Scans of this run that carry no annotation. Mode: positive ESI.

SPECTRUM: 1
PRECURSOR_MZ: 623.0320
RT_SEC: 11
m/z (Th);Relative intensity
623.033;1.00
540.006;0.93
477.989;0.31
558.015;0.26
475.994;0.18
541.007;0.15
455.989;0.14
415.966;0.11
393.964;0.11
331.951;0.11
END

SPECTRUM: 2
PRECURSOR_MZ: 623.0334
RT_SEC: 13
m/z (Th);Relative intensity
623.034;1.00
540.001;0.75
477.990;0.34
558.018;0.31
455.984;0.25
393.972;0.19
475.993;0.13
541.012;0.13
331.951;0.08
415.971;0.08
END

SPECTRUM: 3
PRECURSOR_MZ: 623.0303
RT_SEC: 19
m/z (Th);Relative intensity
540.006;1.00
623.033;0.99
477.990;0.36
558.017;0.26
393.970;0.22
541.008;0.19
475.994;0.18
331.952;0.15
455.984;0.14
415.968;0.11
END

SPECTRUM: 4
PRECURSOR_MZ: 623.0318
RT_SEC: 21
m/z (Th);Relative intensity
623.033;1.00
540.005;0.74
477.991;0.28
558.017;0.20
475.993;0.19
393.969;0.12
413.972;0.12
331.953;0.12
415.970;0.11
455.986;0.09
END

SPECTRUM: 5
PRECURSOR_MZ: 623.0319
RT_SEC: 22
m/z (Th);Relative intensity
623.030;1.00
540.006;0.86
477.985;0.36
558.012;0.30
475.991;0.23
455.988;0.21
415.974;0.17
413.981;0.14
393.966;0.13
331.960;0.11
END

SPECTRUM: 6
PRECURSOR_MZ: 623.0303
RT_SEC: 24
m/z (Th);Relative intensity
540.008;1.00
623.033;0.96
477.988;0.36
558.016;0.33
393.970;0.22
455.990;0.21
475.991;0.17
413.978;0.15
541.004;0.14
415.973;0.12
END

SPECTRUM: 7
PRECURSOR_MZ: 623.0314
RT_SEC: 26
m/z (Th);Relative intensity
623.032;1.00
540.003;0.87
477.987;0.30
475.995;0.23
558.017;0.21
331.952;0.15
415.972;0.13
455.983;0.12
393.966;0.12
541.006;0.10
END

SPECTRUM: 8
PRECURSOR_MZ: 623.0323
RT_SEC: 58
m/z (Th);Relative intensity
623.031;1.00
540.005;0.87
393.971;0.31
477.990;0.30
558.015;0.29
413.978;0.21
475.995;0.21
455.981;0.16
541.008;0.13
331.951;0.12
END

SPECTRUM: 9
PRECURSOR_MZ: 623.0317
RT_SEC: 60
m/z (Th);Relative intensity
623.031;1.00
540.007;0.72
558.013;0.30
477.988;0.23
475.994;0.18
393.970;0.15
455.984;0.12
415.969;0.11
351.960;0.11
541.004;0.10
END

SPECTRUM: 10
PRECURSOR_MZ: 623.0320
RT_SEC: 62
m/z (Th);Relative intensity
623.034;1.00
540.008;0.80
477.983;0.34
558.017;0.29
393.969;0.21
475.992;0.17
455.983;0.14
415.969;0.13
413.981;0.10
331.953;0.10
END

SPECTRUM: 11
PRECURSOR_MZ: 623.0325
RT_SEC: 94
m/z (Th);Relative intensity
623.032;1.00
540.005;0.77
558.015;0.32
477.985;0.31
475.997;0.23
455.981;0.15
393.969;0.13
413.976;0.11
415.977;0.07
395.966;0.06
END

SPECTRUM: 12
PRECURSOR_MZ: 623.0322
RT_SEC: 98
m/z (Th);Relative intensity
623.034;1.00
540.006;0.87
477.988;0.30
558.016;0.19
455.987;0.16
475.987;0.15
351.958;0.13
413.988;0.11
415.969;0.10
287.947;0.09
END

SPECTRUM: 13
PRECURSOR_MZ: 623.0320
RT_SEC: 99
m/z (Th);Relative intensity
623.032;1.00
540.008;0.83
477.990;0.36
475.993;0.29
558.017;0.28
393.969;0.22
415.974;0.13
455.986;0.13
541.002;0.10
413.978;0.07
END

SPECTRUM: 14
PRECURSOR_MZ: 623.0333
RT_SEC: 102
m/z (Th);Relative intensity
623.034;1.00
540.008;0.73
477.990;0.30
558.014;0.28
475.998;0.25
413.982;0.13
455.983;0.12
393.975;0.12
457.987;0.10
541.002;0.08
END

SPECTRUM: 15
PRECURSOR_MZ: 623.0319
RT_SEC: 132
m/z (Th);Relative intensity
623.032;1.00
540.004;0.86
477.989;0.34
558.019;0.29
393.972;0.17
476.000;0.16
455.985;0.12
541.009;0.11
478.990;0.10
416.965;0.09
END

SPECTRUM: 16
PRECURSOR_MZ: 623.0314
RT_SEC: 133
m/z (Th);Relative intensity
540.006;1.00
623.032;0.91
477.986;0.33
475.991;0.20
393.971;0.20
558.012;0.18
455.989;0.17
289.946;0.15
415.974;0.14
331.958;0.11
END

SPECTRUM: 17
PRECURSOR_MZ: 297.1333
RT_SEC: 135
m/z (Th);Relative intensity
206.078;1.00
297.135;0.27
178.081;0.17
207.082;0.14
134.096;0.09
123.054;0.08
108.055;0.07
107.046;0.05
162.029;0.05
135.038;0.05
END

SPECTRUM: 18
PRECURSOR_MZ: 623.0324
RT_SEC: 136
m/z (Th);Relative intensity
623.033;1.00
540.007;0.83
558.014;0.30
477.992;0.25
475.992;0.19
455.982;0.15
393.971;0.13
541.010;0.08
351.957;0.07
413.984;0.07
END

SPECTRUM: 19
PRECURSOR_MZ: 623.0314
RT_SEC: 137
m/z (Th);Relative intensity
623.029;1.00
540.005;0.67
477.988;0.36
558.016;0.28
393.967;0.27
475.993;0.21
455.991;0.14
413.978;0.13
331.956;0.09
333.949;0.08
END

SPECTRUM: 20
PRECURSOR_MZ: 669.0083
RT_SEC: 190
m/z (Th);Relative intensity
345.002;1.00
346.999;0.60
346.006;0.13
348.002;0.09
364.986;0.08
274.996;0.08
348.996;0.06
366.982;0.04
136.038;0.04
171.972;0.04
END

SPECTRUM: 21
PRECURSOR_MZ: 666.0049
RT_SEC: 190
m/z (Th);Relative intensity
345.001;1.00
346.998;0.37
346.005;0.13
342.993;0.06
364.988;0.06
343.990;0.06
171.975;0.05
341.996;0.04
169.974;0.04
348.000;0.03
END

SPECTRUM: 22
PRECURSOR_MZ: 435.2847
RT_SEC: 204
m/z (Th);Relative intensity
123.054;1.00
435.285;0.38
135.115;0.11
124.058;0.05
121.099;0.05
106.026;0.03
123.077;0.03
147.118;0.03
119.086;0.02
145.099;0.02
END

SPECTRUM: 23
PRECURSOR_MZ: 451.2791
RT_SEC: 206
m/z (Th);Relative intensity
123.054;1.00
451.276;0.43
211.131;0.24
193.122;0.15
157.121;0.12
139.110;0.11
97.063;0.09
209.084;0.07
157.100;0.07
149.098;0.06
END

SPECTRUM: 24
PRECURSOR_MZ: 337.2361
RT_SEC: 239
m/z (Th);Relative intensity
306.050;1.00
324.063;0.77
295.061;0.62
278.058;0.45
307.055;0.24
277.048;0.19
311.089;0.14
207.066;0.14
323.056;0.13
325.065;0.12
END

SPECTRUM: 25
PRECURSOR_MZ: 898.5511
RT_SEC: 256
m/z (Th);Relative intensity
511.323;1.00
426.270;0.63
512.330;0.31
369.251;0.29
765.486;0.18
666.422;0.15
284.198;0.14
581.368;0.13
427.275;0.12
369.192;0.10
END

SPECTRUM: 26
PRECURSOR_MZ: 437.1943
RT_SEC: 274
m/z (Th);Relative intensity
437.195;1.00
123.080;0.11
209.080;0.10
150.063;0.10
237.107;0.09
223.094;0.09
203.107;0.09
337.200;0.08
307.154;0.07
125.096;0.07
END

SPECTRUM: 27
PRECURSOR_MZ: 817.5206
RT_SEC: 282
m/z (Th);Relative intensity
256.164;1.00
817.520;0.56
562.361;0.44
100.111;0.43
435.260;0.30
690.420;0.29
383.267;0.25
563.360;0.20
691.422;0.14
407.264;0.11
END

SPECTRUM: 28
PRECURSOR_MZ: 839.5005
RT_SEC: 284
m/z (Th);Relative intensity
839.498;1.00
123.039;0.18
181.082;0.17
137.095;0.13
385.178;0.13
223.091;0.12
237.106;0.12
481.251;0.11
293.130;0.11
163.073;0.10
END

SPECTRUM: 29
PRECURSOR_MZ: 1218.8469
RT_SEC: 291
m/z (Th);Relative intensity
1218.845;1.00
649.418;0.14
631.406;0.12
222.146;0.08
875.587;0.08
960.642;0.08
763.512;0.08
762.505;0.07
174.160;0.05
194.149;0.05
END

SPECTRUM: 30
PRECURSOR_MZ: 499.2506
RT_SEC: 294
m/z (Th);Relative intensity
184.071;1.00
123.039;0.24
123.080;0.23
181.084;0.19
237.111;0.10
185.075;0.10
253.104;0.09
255.120;0.09
295.153;0.09
209.075;0.08
END

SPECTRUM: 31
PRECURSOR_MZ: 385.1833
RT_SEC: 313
m/z (Th);Relative intensity
383.186;1.00
311.200;0.55
312.202;0.21
339.121;0.16
150.053;0.14
255.119;0.08
106.064;0.07
225.126;0.07
253.122;0.07
267.137;0.06
END

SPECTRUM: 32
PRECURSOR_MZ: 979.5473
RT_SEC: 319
m/z (Th);Relative intensity
334.176;1.00
445.243;0.90
346.176;0.49
360.188;0.49
638.392;0.43
446.248;0.29
542.297;0.26
335.178;0.24
516.282;0.23
841.476;0.21
END

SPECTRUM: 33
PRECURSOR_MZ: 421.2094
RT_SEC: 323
m/z (Th);Relative intensity
421.211;1.00
150.053;0.44
419.313;0.20
97.065;0.12
106.063;0.12
107.068;0.10
419.237;0.10
151.059;0.10
193.084;0.08
109.099;0.08
END

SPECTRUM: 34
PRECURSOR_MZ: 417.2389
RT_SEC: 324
m/z (Th);Relative intensity
150.054;1.00
106.064;0.16
151.058;0.11
132.043;0.10
123.040;0.06
206.116;0.05
123.076;0.04
197.074;0.04
109.099;0.03
107.066;0.03
END

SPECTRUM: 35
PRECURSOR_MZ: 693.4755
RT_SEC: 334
m/z (Th);Relative intensity
693.476;1.00
123.040;0.09
209.079;0.09
223.095;0.08
137.055;0.07
291.120;0.07
97.063;0.06
311.147;0.06
329.163;0.06
351.182;0.06
END

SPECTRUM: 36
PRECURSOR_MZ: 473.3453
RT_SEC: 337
m/z (Th);Relative intensity
473.344;1.00
123.039;0.07
223.093;0.07
109.100;0.06
137.058;0.05
181.083;0.05
197.077;0.05
165.090;0.05
209.077;0.05
182.043;0.04
END

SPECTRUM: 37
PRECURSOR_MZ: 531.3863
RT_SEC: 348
m/z (Th);Relative intensity
531.387;1.00
123.040;0.18
123.079;0.10
209.076;0.07
255.118;0.06
193.084;0.06
181.080;0.05
137.056;0.05
221.119;0.04
145.104;0.04
END

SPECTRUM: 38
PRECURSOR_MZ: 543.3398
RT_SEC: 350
m/z (Th);Relative intensity
407.240;1.00
543.343;0.53
408.243;0.20
123.041;0.10
123.079;0.06
209.078;0.06
409.245;0.05
295.150;0.04
193.080;0.04
181.085;0.04
END

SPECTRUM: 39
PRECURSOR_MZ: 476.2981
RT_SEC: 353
m/z (Th);Relative intensity
476.299;1.00
474.283;0.51
420.234;0.07
418.218;0.07
419.223;0.03
473.338;0.03
305.173;0.02
421.232;0.02
277.136;0.02
123.080;0.01
END

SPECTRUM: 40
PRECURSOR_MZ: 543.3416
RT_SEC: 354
m/z (Th);Relative intensity
407.239;1.00
408.244;0.27
543.341;0.26
123.041;0.24
193.083;0.22
237.110;0.18
197.080;0.16
181.083;0.15
341.157;0.15
195.096;0.14
END

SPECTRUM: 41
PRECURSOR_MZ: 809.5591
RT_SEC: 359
m/z (Th);Relative intensity
809.562;1.00
488.302;0.15
490.310;0.12
123.040;0.08
341.158;0.08
209.077;0.06
197.077;0.06
123.080;0.06
491.316;0.06
181.082;0.05
END

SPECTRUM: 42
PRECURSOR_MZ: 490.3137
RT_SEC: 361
m/z (Th);Relative intensity
490.313;1.00
487.367;0.19
488.300;0.18
488.363;0.12
434.247;0.09
123.039;0.07
432.234;0.06
197.076;0.05
435.248;0.03
431.350;0.03
END

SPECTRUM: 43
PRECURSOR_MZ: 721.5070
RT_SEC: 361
m/z (Th);Relative intensity
721.509;1.00
123.040;0.09
209.077;0.07
181.082;0.07
237.104;0.06
123.079;0.06
255.121;0.06
195.099;0.06
341.156;0.05
365.187;0.05
END

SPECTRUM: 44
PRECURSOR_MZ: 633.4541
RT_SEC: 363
m/z (Th);Relative intensity
633.456;1.00
329.156;0.10
578.333;0.10
137.056;0.08
123.040;0.08
631.448;0.08
197.076;0.06
223.094;0.06
195.098;0.06
631.336;0.05
END

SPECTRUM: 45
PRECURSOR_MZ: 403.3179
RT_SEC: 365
m/z (Th);Relative intensity
403.319;1.00
197.076;0.24
97.063;0.14
255.114;0.14
401.308;0.13
183.063;0.13
169.088;0.12
123.040;0.10
211.092;0.09
135.079;0.09
END

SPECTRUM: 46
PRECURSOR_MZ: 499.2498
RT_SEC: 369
m/z (Th);Relative intensity
123.041;1.00
209.078;0.80
255.120;0.75
137.056;0.68
195.097;0.66
179.102;0.65
497.266;0.62
237.112;0.61
239.124;0.50
193.082;0.50
END

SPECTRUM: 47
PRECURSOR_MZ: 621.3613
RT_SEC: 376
m/z (Th);Relative intensity
621.361;1.00
521.306;0.05
519.289;0.03
540.009;0.03
619.439;0.02
565.298;0.02
618.363;0.02
619.365;0.02
123.040;0.02
477.989;0.01
END

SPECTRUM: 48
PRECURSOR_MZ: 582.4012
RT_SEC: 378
m/z (Th);Relative intensity
232.132;1.00
230.117;0.83
276.123;0.76
322.128;0.46
304.117;0.40
294.133;0.31
204.137;0.28
248.128;0.23
169.049;0.22
202.122;0.19
END

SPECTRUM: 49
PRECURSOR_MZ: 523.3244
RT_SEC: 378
m/z (Th);Relative intensity
521.309;1.00
523.324;0.76
465.248;0.12
466.251;0.08
467.257;0.05
123.080;0.04
221.115;0.04
123.040;0.04
181.083;0.03
97.063;0.03
END

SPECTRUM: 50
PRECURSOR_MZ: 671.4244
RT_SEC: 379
m/z (Th);Relative intensity
671.426;1.00
407.239;0.83
360.215;0.48
123.040;0.31
450.270;0.26
181.083;0.26
329.158;0.21
209.078;0.20
237.111;0.18
195.097;0.18
END

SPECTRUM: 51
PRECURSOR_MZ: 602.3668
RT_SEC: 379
m/z (Th);Relative intensity
602.367;1.00
546.304;0.13
547.307;0.04
548.318;0.03
528.294;0.02
329.157;0.01
472.227;0.01
181.081;0.01
428.241;0.01
123.040;0.01
END

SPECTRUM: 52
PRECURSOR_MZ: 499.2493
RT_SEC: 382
m/z (Th);Relative intensity
123.038;1.00
181.082;0.83
255.118;0.74
223.092;0.72
197.078;0.54
251.121;0.52
137.056;0.51
209.078;0.50
195.098;0.48
179.065;0.47
END

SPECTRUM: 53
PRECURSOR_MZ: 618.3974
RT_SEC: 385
m/z (Th);Relative intensity
618.399;1.00
616.383;0.67
562.332;0.09
209.077;0.07
123.039;0.07
181.083;0.06
195.097;0.06
329.156;0.06
237.111;0.06
540.008;0.05
END

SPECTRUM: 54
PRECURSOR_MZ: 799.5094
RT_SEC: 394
m/z (Th);Relative intensity
799.509;1.00
184.072;0.20
663.408;0.16
279.155;0.12
407.241;0.11
488.297;0.08
664.414;0.06
123.040;0.05
797.497;0.04
408.243;0.04
END

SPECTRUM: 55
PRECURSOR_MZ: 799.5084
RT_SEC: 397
m/z (Th);Relative intensity
799.510;1.00
407.240;0.39
488.298;0.34
184.072;0.14
663.409;0.11
489.301;0.08
408.242;0.07
664.418;0.05
151.072;0.04
279.156;0.03
END

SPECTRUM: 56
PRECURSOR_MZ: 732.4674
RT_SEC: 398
m/z (Th);Relative intensity
732.468;1.00
730.452;0.14
676.404;0.05
677.407;0.02
674.388;0.01
602.330;0.01
678.409;0.01
620.341;0.01
END

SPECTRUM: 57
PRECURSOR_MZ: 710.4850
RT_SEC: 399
m/z (Th);Relative intensity
330.133;1.00
376.139;0.99
284.128;0.93
302.138;0.76
348.144;0.70
386.194;0.52
286.143;0.45
374.125;0.32
358.127;0.27
312.123;0.26
END

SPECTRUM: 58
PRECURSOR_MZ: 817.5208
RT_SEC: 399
m/z (Th);Relative intensity
817.521;1.00
761.454;0.03
123.040;0.02
195.098;0.02
762.460;0.02
181.085;0.01
814.521;0.01
197.077;0.01
283.114;0.01
209.076;0.01
END

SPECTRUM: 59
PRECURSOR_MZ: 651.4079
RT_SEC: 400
m/z (Th);Relative intensity
651.409;1.00
649.392;0.36
595.345;0.07
279.155;0.04
593.330;0.03
596.351;0.02
123.041;0.01
521.275;0.01
594.330;0.01
209.079;0.01
END

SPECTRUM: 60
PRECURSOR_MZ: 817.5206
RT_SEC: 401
m/z (Th);Relative intensity
817.521;1.00
209.077;0.04
123.040;0.03
137.056;0.03
197.078;0.03
255.122;0.03
181.082;0.03
269.136;0.03
814.530;0.03
443.221;0.02
END

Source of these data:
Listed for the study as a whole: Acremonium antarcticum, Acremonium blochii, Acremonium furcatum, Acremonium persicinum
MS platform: impact HD
Preparation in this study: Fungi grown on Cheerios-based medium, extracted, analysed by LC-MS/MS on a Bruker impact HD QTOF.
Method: LC-MS/MS, Bruker impact HD
Medium: Cheerios-based medium
Project: Metabolomic fungi samples grown on a Cheerios-based medium
Tags: Metabolomic, fungi, Microbes, Cheerios
